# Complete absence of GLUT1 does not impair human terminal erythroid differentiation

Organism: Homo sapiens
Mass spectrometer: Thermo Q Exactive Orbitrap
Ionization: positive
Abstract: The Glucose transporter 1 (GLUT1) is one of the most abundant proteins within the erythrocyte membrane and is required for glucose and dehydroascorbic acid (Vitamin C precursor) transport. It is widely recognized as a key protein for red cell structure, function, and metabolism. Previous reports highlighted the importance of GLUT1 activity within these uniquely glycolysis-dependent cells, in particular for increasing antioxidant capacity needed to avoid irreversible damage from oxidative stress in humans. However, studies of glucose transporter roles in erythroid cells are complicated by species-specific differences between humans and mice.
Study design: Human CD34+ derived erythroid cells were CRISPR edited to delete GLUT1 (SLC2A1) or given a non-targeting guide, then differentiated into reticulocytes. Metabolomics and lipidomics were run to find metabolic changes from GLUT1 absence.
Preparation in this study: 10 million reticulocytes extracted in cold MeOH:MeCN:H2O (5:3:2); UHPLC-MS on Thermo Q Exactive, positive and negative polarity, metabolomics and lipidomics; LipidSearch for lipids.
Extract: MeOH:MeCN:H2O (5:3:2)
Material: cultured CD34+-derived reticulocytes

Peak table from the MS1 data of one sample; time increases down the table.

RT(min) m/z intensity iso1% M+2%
3.72 289.1765 1.2e5 - -
3.72 162.9067 1.1e5 - -
3.72 88.1127 1.0e5 - -
3.72 118.1228 9.1e4 - -
3.72 107.9671 8.1e4 - -
3.72 116.1436 7.4e4 - -
3.72 150.1276 7.3e4 - -
3.72 178.1224 6.3e4 - -
3.72 248.1633 6.2e4 - -
3.72 962.6697 6.0e4 62 -
3.72 112.1123 5.8e4 - -
3.72 190.9016 5.7e4 - -
3.72 122.0965 5.6e4 - -
3.72 115.1232 5.6e4 - -
3.72 206.8936 4.5e4 - -
3.72 258.1458 4.3e4 - -
3.72 204.0977 4.2e4 - -
3.72 116.1072 4.2e4 - -
3.72 180.1016 4.1e4 - -
3.72 243.9412 3.9e4 - -
3.72 141.0657 3.7e4 - -
3.72 483.0751 3.7e4 - -
3.72 242.8472 3.7e4 - -
3.72 148.9352 3.5e4 - -
3.72 135.0028 3.4e4 - -
3.72 385.1775 3.1e4 - -
3.72 182.1901 3.0e4 - -
3.72 684.2017 3.0e4 - -
3.72 208.8907 2.9e4 - -
3.72 141.1022 2.8e4 - -
3.72 139.1228 2.8e4 - -
3.72 213.0867 2.7e4 - -
3.72 136.1120 2.7e4 - -
3.72 225.1345 2.4e4 - -
3.72 141.1385 2.3e4 - -
3.72 276.1186 2.2e4 - -
3.72 172.0941 2.2e4 - -
3.72 415.1743 2.1e4 - -
3.72 97.0765 2.0e4 - -
3.72 315.1669 2.0e4 - -
3.72 155.1541 2.0e4 - -
3.72 143.1542 1.9e4 - -
3.72 125.0842 1.8e4 - -
3.72 185.8889 1.8e4 - -
3.72 318.1668 1.7e4 - -
3.72 90.0919 1.7e4 - -
3.72 410.8553 1.7e4 - -
3.72 147.9772 1.7e4 - -
3.72 146.1538 1.7e4 - -
3.72 70.0659 1.6e4 - -
3.72 199.0939 1.6e4 - -
3.72 176.1431 1.5e4 - -
3.72 176.0916 1.4e4 - -
3.72 116.0820 1.3e4 - -
3.72 163.9069 1.2e4 - -
3.72 163.1115 1.2e4 - -
3.72 269.1480 1.1e4 - -
3.73 353.2189 2.4e5 20 -
3.73 189.1132 2.4e5 - -
3.73 81.0454 2.0e5 - -
3.73 184.8887 1.9e5 - -
3.73 206.1398 1.4e5 - -
3.73 242.9251 1.3e5 - -
3.73 362.9255 1.2e5 - -
3.73 430.9130 1.1e5 - -
3.73 288.1925 1.0e5 - -
3.73 133.9599 1.0e5 - -
3.73 207.1237 9.5e4 - -
3.73 271.1660 8.9e4 - -
3.73 166.0973 8.3e4 - -
3.73 252.8758 7.3e4 - -
3.73 194.1173 7.2e4 - -
3.73 148.0867 6.9e4 - -
3.73 352.8968 6.6e4 - -
3.73 232.8963 6.1e4 - -
3.73 420.8841 5.8e4 - -
3.73 294.9383 5.8e4 - -
3.73 125.0710 5.7e4 - -
3.73 792.5522 5.3e4 - -
3.73 213.1415 5.3e4 - -
3.73 872.5367 4.9e4 48 -
3.73 106.9509 4.9e4 - -
3.73 320.8632 4.8e4 - -
3.73 336.1923 4.6e4 - -
3.73 295.1660 4.5e4 - -
3.73 793.5548 4.4e4 - -
3.73 201.2322 4.3e4 - -
3.73 702.2120 4.3e4 - -
3.73 498.9002 3.9e4 - -
3.73 267.1851 3.7e4 - -
3.73 96.9223 3.7e4 - -
3.73 814.5336 3.6e4 - -
3.73 226.2162 3.5e4 - -
3.73 86.0970 3.4e4 - -
3.73 167.1541 3.2e4 - -
3.73 174.9378 3.2e4 - -
3.73 194.1537 2.9e4 - -
3.73 129.1022 2.8e4 - -
3.73 148.0966 2.8e4 - -
3.73 254.1395 2.8e4 - -
3.73 704.2103 2.5e4 - -
3.73 488.8717 2.5e4 - -
3.73 354.8936 2.4e4 - -
3.73 779.5758 2.4e4 - -
3.73 125.0822 2.3e4 - -
3.73 182.1174 2.1e4 - -
3.73 136.0868 2.1e4 - -
3.73 270.9771 2.0e4 - -
3.73 84.0814 2.0e4 - -
3.73 812.5151 2.0e4 70 -
3.73 342.2632 2.0e4 - -
3.73 488.3102 1.9e4 - -
3.73 310.8344 1.8e4 - -
3.73 794.5021 1.8e4 - -
3.73 231.1238 1.8e4 - -
3.73 342.8680 1.7e4 - -
3.73 801.5560 1.7e4 - -
3.73 686.2004 1.7e4 - -
3.73 200.8626 1.6e4 - -
3.73 937.5773 1.5e4 - -
3.73 257.1674 1.4e4 - -
3.73 98.9192 1.3e4 - -
3.73 204.1228 1.2e4 - -
3.73 708.1683 9.9e3 - -
3.73 864.5067 9.1e3 - -
3.74 117.1388 2.1e5 - -
3.74 115.5739 1.7e5 - -
3.74 725.5556 1.7e5 44 9
3.74 249.9147 1.0e5 - -
3.74 277.9096 4.1e4 - -
3.74 697.5242 4.0e4 39 -
3.74 818.6006 3.8e4 - -
3.74 820.5215 3.4e4 48 -
3.74 703.2124 3.1e4 - -
3.74 840.5719 2.5e4 - -
3.74 702.5401 2.4e4 - -
3.74 261.0874 1.7e4 - -
3.74 701.5579 1.5e4 - -
3.74 833.6484 1.2e4 - -
3.74 156.0419 1.0e5 - -
3.74 72.0816 5.2e4 - -
3.74 119.0897 3.3e4 - -
3.76 334.9108 2.6e5 - -
3.76 173.0671 2.3e5 - -
3.76 419.7475 2.2e5 - -
3.76 169.0456 1.9e5 - -
3.76 322.8869 1.5e5 - -
3.76 83.5365 1.3e5 - -
3.76 315.9287 1.2e5 - -
3.76 128.0193 1.1e5 - -
3.76 354.9313 1.1e5 - -
3.76 298.9653 1.1e5 - -
3.76 250.8630 9.6e4 - -
3.76 283.8561 8.9e4 - -
3.76 166.9882 2.4e5 - -
3.76 103.0508 1.6e5 - -
3.76 82.0145 1.5e5 - -
3.76 147.9518 1.5e5 - -
3.76 130.9604 1.0e5 - -
3.76 255.9385 1.0e5 - -
3.76 187.9806 9.3e4 - -
3.76 252.8580 9.0e4 - -
3.76 326.8788 8.0e4 - -
3.77 202.9958 2.5e5 - -
3.77 162.9934 2.4e5 - -
3.77 239.1056 2.2e5 - -
3.77 118.0283 2.2e5 - -
3.77 74.0330 2.2e5 - -
3.77 101.0120 2.2e5 - -
3.77 133.5300 2.1e5 - -
3.77 133.0330 1.9e5 - -
3.77 84.9951 1.8e5 - -
3.77 166.9986 1.7e5 - -
3.77 144.9567 1.7e5 - -
3.77 324.8825 1.5e5 - -
3.77 101.0105 1.4e5 - -
3.77 248.8623 1.4e5 - -
3.77 114.5184 1.3e5 - -
3.77 153.0326 1.3e5 - -
3.77 270.6041 1.2e5 - -
3.77 180.0064 1.2e5 - -
3.77 114.9565 1.2e5 - -
3.77 128.9575 1.2e5 - -
3.77 114.9803 1.1e5 - -
3.77 142.9803 1.0e5 - -
3.77 273.9163 9.9e4 - -
3.77 410.7611 8.3e4 - -
3.77 97.9329 8.0e4 - -
3.77 281.8606 7.6e4 - -
3.77 213.0099 6.6e4 - -
3.77 211.0101 2.5e5 - -
3.77 401.7612 2.5e5 44 -
3.77 182.0220 2.1e5 - -
3.77 160.9834 2.0e5 - -
3.77 478.3285 2.0e5 - -
3.77 675.5419 1.9e5 - -
3.77 271.9159 1.9e5 - -
3.77 118.9675 1.8e5 - -
3.77 99.9696 1.8e5 - -
3.77 714.7255 1.8e5 - -
